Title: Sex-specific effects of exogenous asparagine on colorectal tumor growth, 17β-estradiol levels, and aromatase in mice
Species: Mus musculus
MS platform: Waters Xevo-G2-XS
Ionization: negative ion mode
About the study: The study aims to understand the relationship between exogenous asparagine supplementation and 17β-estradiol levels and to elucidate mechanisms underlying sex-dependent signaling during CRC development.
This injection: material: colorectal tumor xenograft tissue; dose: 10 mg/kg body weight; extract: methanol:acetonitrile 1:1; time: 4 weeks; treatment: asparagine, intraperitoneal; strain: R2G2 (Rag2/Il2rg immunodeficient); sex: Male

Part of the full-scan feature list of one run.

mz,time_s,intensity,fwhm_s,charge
530.300,181,1.1e3,3,-
953.538,181,9.9e2,3,1
554.344,181,8.2e3,3,1
500.277,181,3.4e3,3,1
450.296,181,2.1e3,4,1
843.539,181,1.7e3,2,-
899.584,181,1.6e3,3,1
886.085,181,1.2e3,2,-
188.091,182,2.7e3,3,1
871.534,182,1.6e3,3,-
616.357,182,1.2e3,3,1
594.376,182,6.6e3,4,1
812.539,182,6.2e3,9,1
460.282,182,5.9e3,3,-
608.390,182,4.3e3,3,1
839.557,182,2.5e3,5,-
626.345,182,2.5e3,3,-
172.096,182,1.8e3,4,-
917.604,182,1.6e3,4,1
562.386,182,1.1e3,4,1
612.327,183,3.8e3,3,1
534.353,183,3.3e3,6,1
538.315,183,2.0e3,3,1
855.501,183,2.0e3,4,1
782.491,183,1.3e3,8,-
614.342,183,9.8e2,4,-
873.565,183,2.1e3,3,1
552.324,183,1.9e3,2,-
588.328,183,9.7e3,3,1
602.342,183,6.0e3,3,1
814.557,183,5.5e3,12,1
300.036,183,4.8e3,4,1
959.645,183,2.4e3,3,1
840.568,183,1.6e3,14,-
843.590,183,1.5e3,15,-
536.367,183,1.2e3,4,-
176.036,184,4.0e3,3,1
592.358,184,3.5e3,3,-
957.632,184,2.0e3,3,1
606.375,184,2.0e3,3,1
529.307,184,1.4e3,7,-
434.265,184,1.1e3,4,-
817.579,184,9.2e2,3,-
784.509,184,5.9e3,6,1
532.338,184,1.8e3,4,-
958.627,184,1.2e3,3,-
585.355,184,9.3e2,4,-
817.571,184,9.1e2,3,-
558.328,184,2.0e3,4,1
476.276,185,3.2e3,3,1
1089.707,185,1.6e3,2,1
791.548,185,1.1e3,3,-
1087.691,185,1.5e3,3,1
435.250,185,1.3e3,5,-
282.248,185,1.1e3,3,-
892.597,185,1.0e3,6,-
774.524,185,9.8e2,4,-
819.536,185,9.2e2,3,1
215.070,185,9.1e2,5,-
758.494,185,4.9e3,8,1
761.512,185,6.2e3,11,1
699.494,185,2.3e3,12,-
158.080,185,1.6e3,3,-
892.589,185,1.1e3,11,-
821.547,185,1.0e3,7,1
452.276,186,4.7e3,3,1
831.500,186,2.0e3,4,-
847.534,186,1.0e3,2,-
360.157,186,1.2e3,4,-
673.479,186,1.0e3,11,1
528.307,186,5.1e3,6,-
279.232,186,2.3e3,3,-
1075.696,186,8.9e2,3,-
526.292,187,2.9e3,3,1
138.054,187,1.5e3,4,-
299.257,187,1.5e3,3,-
700.501,187,1.1e3,9,-
530.298,187,4.5e3,3,1
557.324,187,2.4e3,3,-
450.260,187,2.3e3,3,1
142.049,187,2.1e3,3,-
1059.664,187,2.1e3,2,1
148.041,187,2.0e3,4,-
494.323,187,1.8e3,4,1
1019.605,187,1.4e3,3,1
503.290,187,1.1e3,3,-
1073.674,187,1.1e3,2,-
296.099,187,1.1e3,5,-
931.618,187,1.1e3,2,-
187.059,187,9.3e2,4,-
255.229,187,6.9e3,4,1
1049.678,187,2.6e3,2,1
842.588,187,2.5e3,11,-
409.234,187,2.4e3,3,1
540.568,187,2.2e3,2,-
297.242,187,1.7e3,3,1
844.599,187,1.4e3,9,-
554.587,187,1.4e3,1,-
732.479,187,1.3e3,8,1
1035.659,188,5.8e3,2,1
923.501,188,3.5e3,3,1
925.518,188,2.9e3,3,1
701.509,188,2.7e3,14,-
805.485,188,2.1e3,3,1
995.609,188,2.0e3,2,1
1001.651,188,1.7e3,4,1
927.537,188,1.4e3,4,1
303.231,188,1.3e3,4,-
1033.646,188,1.1e3,2,1
480.534,188,5.3e3,2,-
492.343,188,1.4e3,3,1
562.311,188,1.1e3,3,1
1000.644,188,9.1e2,4,-
974.623,189,4.0e3,3,-
180.031,189,2.0e3,4,-
548.292,189,8.8e2,3,1
973.624,189,8.3e3,3,1
283.263,189,6.8e3,3,1
961.621,189,4.8e3,2,1
899.508,189,1.2e3,3,1
971.606,189,2.5e3,3,1
981.588,189,1.8e3,3,1
897.489,189,1.7e3,3,1
979.573,189,1.5e3,3,1
983.602,189,9.6e2,3,1
839.554,190,1.0e3,5,-
281.247,190,9.2e3,3,1
957.593,190,7.0e3,3,1
791.552,190,1.3e3,11,-
702.513,190,1.1e3,14,-
560.295,190,8.9e2,3,-
163.059,190,1.5e3,6,-
546.279,190,1.3e3,3,1
228.990,190,2.8e3,3,-
955.574,190,1.7e3,3,1
816.571,191,2.7e3,19,1
271.226,191,2.1e3,3,1
279.232,191,1.9e3,5,1
527.351,191,1.8e3,2,-
466.327,191,6.4e3,3,1
360.158,191,1.6e3,4,1
512.299,191,8.2e3,2,1
931.576,191,1.8e3,3,1
279.037,191,1.3e3,7,-
228.003,191,9.7e2,6,-
173.007,192,6.2e3,12,1
929.557,192,1.2e3,3,1
802.557,192,1.3e3,32,1
933.597,192,1.2e3,3,1
947.601,192,1.1e3,3,1
905.560,192,1.3e3,2,1
256.231,192,1.0e3,3,-
774.524,192,9.5e2,11,-
298.071,192,8.7e2,4,-
474.263,193,1.1e3,3,-
464.312,193,4.6e3,3,1
214.995,193,1.0e3,4,-
228.990,194,3.2e3,3,1
804.571,194,1.5e3,23,-
747.564,194,1.4e3,15,-
253.218,194,1.1e3,4,-
870.618,194,9.5e2,17,1
844.601,195,2.0e3,11,1
584.297,195,1.3e3,3,1
162.021,195,9.2e2,6,-
700.524,196,1.1e3,5,-
236.005,196,9.8e2,2,-
424.246,196,2.4e3,3,1
742.534,196,1.0e3,28,-
313.118,196,3.1e3,6,1
108.018,196,2.5e3,6,-
325.039,197,2.7e3,5,1
303.057,197,2.5e3,6,1
872.634,197,1.2e3,13,-
236.002,199,1.1e3,4,-
342.048,199,1.2e3,4,-
382.043,199,2.4e3,4,1
281.244,199,1.6e3,3,1
370.040,199,1.3e3,3,-
818.587,199,1.1e3,13,-
112.039,200,1.7e3,3,-
370.046,200,1.2e3,4,1
254.014,200,1.8e3,12,-
201.024,200,1.2e3,18,-
862.551,200,1.2e3,6,-
628.325,200,9.6e2,3,1
441.086,200,1.5e3,2,-
844.606,200,1.4e3,9,-
626.305,200,1.1e3,2,1
144.065,200,1.1e3,5,-
352.047,201,1.0e3,2,-
573.108,201,1.8e3,3,-
281.247,201,1.6e3,9,-
255.229,202,2.0e3,2,-
571.129,202,1.3e3,6,1
254.033,203,1.7e3,3,-
254.030,203,1.6e3,2,-
267.365,203,8.2e3,3,-
1094.304,203,9.5e2,3,1
1071.311,204,8.7e3,6,1
805.233,204,1.4e3,6,-
804.235,204,5.3e3,6,1
303.048,204,1.4e3,11,-
98.023,204,9.7e2,9,-
270.077,204,9.0e2,3,-
835.534,205,1.0e3,4,-
330.068,205,1.7e3,11,-
283.263,205,8.7e2,10,-
255.232,206,2.0e3,10,-
1093.297,206,1.9e3,9,1
573.112,206,2.1e3,6,1
841.186,206,1.6e3,8,1
825.214,207,2.8e3,11,1
335.059,207,1.0e3,8,-
557.134,207,8.8e3,12,1
226.993,207,2.0e3,20,-
1093.286,207,1.8e3,8,-
571.125,207,1.1e3,4,-
598.147,208,1.0e3,11,-
254.014,208,1.4e3,5,-
847.197,208,1.9e3,8,-
863.556,208,1.3e3,10,-
863.170,209,1.0e3,8,-
835.521,209,9.3e2,4,-
379.083,210,2.1e3,8,1
352.049,210,1.3e3,11,-
848.596,211,9.3e2,4,1
293.031,211,3.1e3,4,1
115.019,211,1.8e3,14,-
222.011,211,1.6e3,4,-
307.032,212,1.7e3,6,-
291.055,212,1.5e3,5,-
254.011,212,1.0e3,2,-
201.035,212,3.0e3,7,-
300.179,213,9.0e2,5,-
248.971,215,5.3e3,21,-
111.019,215,7.4e3,4,-
155.009,216,6.8e3,3,1
923.501,216,1.8e3,3,1
925.517,216,2.8e3,3,1
281.247,217,1.2e3,6,-
254.011,217,1.2e3,3,-
899.502,218,8.8e2,4,1
266.088,218,4.7e3,4,-
270.973,218,1.8e3,11,-
255.232,218,1.7e3,2,1
215.073,218,1.1e3,4,-
160.059,219,1.5e3,3,-
200.060,219,4.2e3,3,-
142.995,220,1.1e3,3,-
233.076,221,1.9e3,5,-
215.073,221,1.0e3,13,-
269.052,221,1.6e3,5,-
296.072,222,3.8e3,5,1
129.018,222,3.6e3,31,-
325.086,222,2.3e3,26,1
254.014,222,1.6e3,27,-
287.056,222,1.4e3,2,-
608.389,222,1.0e3,4,1
281.247,222,1.2e3,2,-
302.053,223,1.1e3,4,-
249.075,223,1.2e3,5,-
268.072,223,1.1e3,5,-
606.378,223,9.1e2,4,-
176.000,223,1.9e3,8,1
606.371,223,1.0e3,3,-
132.010,224,9.2e2,13,-
281.244,224,1.2e3,4,-
216.999,224,1.3e3,12,-
375.096,225,1.1e3,4,1
578.345,225,2.6e3,3,1
109.038,225,1.0e3,5,-
507.146,226,1.1e3,4,1
254.011,226,1.1e3,3,-
288.081,226,8.8e2,4,-
226.996,227,1.0e3,2,-
619.288,227,1.9e3,3,-
572.295,227,1.0e3,3,1
620.283,227,9.0e2,2,-
552.326,228,1.5e3,4,-
550.313,228,3.1e3,3,1
568.265,228,2.0e3,4,1
244.062,228,1.5e3,6,-
394.159,228,1.1e3,4,1
599.318,228,5.3e3,3,1
279.229,228,9.0e2,2,-
153.028,229,2.4e3,5,1
597.300,229,1.9e3,3,1
447.189,230,1.4e3,3,-
546.279,230,2.6e3,4,1
437.266,230,4.5e3,3,1
544.264,230,2.3e3,5,1
435.247,231,1.8e3,4,1
281.247,231,1.3e3,4,-
226.996,232,1.4e3,4,-
520.267,233,3.3e3,3,1
624.325,233,9.8e2,2,-
647.316,233,1.4e3,3,1
571.284,233,1.1e3,3,1
255.229,233,2.0e3,4,-
341.080,233,2.0e3,4,1
217.002,233,1.8e3,5,-
215.070,233,9.2e2,3,-
643.286,234,2.2e3,2,1
625.331,234,1.5e3,3,1
496.266,234,2.0e3,4,1
255.232,234,1.6e3,7,-
623.318,235,3.2e3,5,-
278.087,235,1.1e3,3,1
494.248,236,1.5e3,3,-
226.996,236,1.5e3,3,-
681.321,236,1.2e3,3,1
217.048,236,1.6e3,3,-
1199.645,236,1.1e3,2,-
217.051,236,1.7e3,3,-
190.070,236,1.6e3,3,-
281.244,236,1.3e3,6,-
1082.682,238,1.7e3,4,1
1068.660,238,1.5e3,3,1
595.286,239,7.6e3,3,1
281.247,240,1.3e3,6,-
119.033,241,8.6e3,12,1
353.101,241,2.7e3,9,-
88.038,241,1.7e3,4,-
130.049,242,4.7e3,4,-
351.140,242,4.2e3,3,-
340.123,242,3.6e3,6,-
569.272,242,2.7e3,3,1
441.171,242,1.6e3,6,-
215.073,243,1.0e3,3,-
308.112,243,1.2e3,3,-
258.057,243,3.7e3,4,-
248.971,244,4.7e3,36,-
258.053,244,3.8e3,4,-
284.077,244,1.4e3,6,-
412.105,245,1.6e3,3,1
257.061,245,1.2e3,7,-
215.070,245,1.1e3,4,-
308.107,245,1.5e3,6,1
365.115,246,1.2e3,6,-
147.043,246,4.6e3,9,-
126.018,246,9.2e2,24,-
503.173,247,1.2e3,7,1
796.320,247,1.6e3,3,-
513.226,248,1.1e3,3,-
203.081,248,7.0e3,6,1
769.258,248,1.8e3,3,1
1079.407,248,1.6e3,3,1
215.073,248,9.3e2,2,-
1131.356,248,3.0e3,3,1
150.040,248,7.1e3,4,1
848.267,248,5.2e3,4,1
1153.345,248,1.5e3,4,1
628.167,248,1.1e3,4,1
1151.696,249,3.7e3,3,1
1153.337,249,1.6e3,5,1
601.152,249,1.5e3,5,1
1151.705,249,3.8e3,4,1
603.133,249,1.6e3,6,1
587.155,249,4.8e3,5,-
870.247,249,1.8e3,4,1
588.156,250,1.4e3,5,-
256.057,251,5.5e3,4,-
278.087,251,9.0e2,3,-
364.085,251,9.0e2,11,-
668.272,252,1.4e3,3,1
281.247,252,1.2e3,14,-
308.107,252,1.5e3,15,-
278.084,252,1.1e3,3,-
146.044,253,5.6e3,4,-
445.200,253,8.8e2,6,1
351.174,254,5.7e3,4,1
367.136,254,3.5e3,4,1
255.229,254,1.8e3,15,-
278.087,254,1.2e3,4,-
199.036,255,4.2e3,4,1
217.002,255,2.5e3,5,-
229.142,256,1.1e3,9,-
165.032,257,9.4e3,4,1
216.999,257,2.9e3,3,-
116.034,257,2.5e3,5,-
437.213,258,4.1e3,2,1
88.039,258,1.2e3,4,-
161.063,259,1.8e3,5,-
284.077,259,1.1e3,4,-
340.123,259,4.7e3,9,-
220.081,260,6.7e3,6,-
324.092,261,1.8e3,14,-
255.232,261,1.6e3,3,-
304.097,261,1.3e3,4,1
353.101,261,3.6e3,7,-
146.044,262,9.2e2,6,-
133.012,262,7.2e3,12,-
351.175,262,4.7e3,6,1
144.028,262,2.2e3,17,1
365.117,262,2.1e3,10,-
103.002,262,1.9e3,16,-
281.244,262,1.1e3,4,-
354.103,262,4.1e3,9,-
412.108,262,4.0e3,11,1
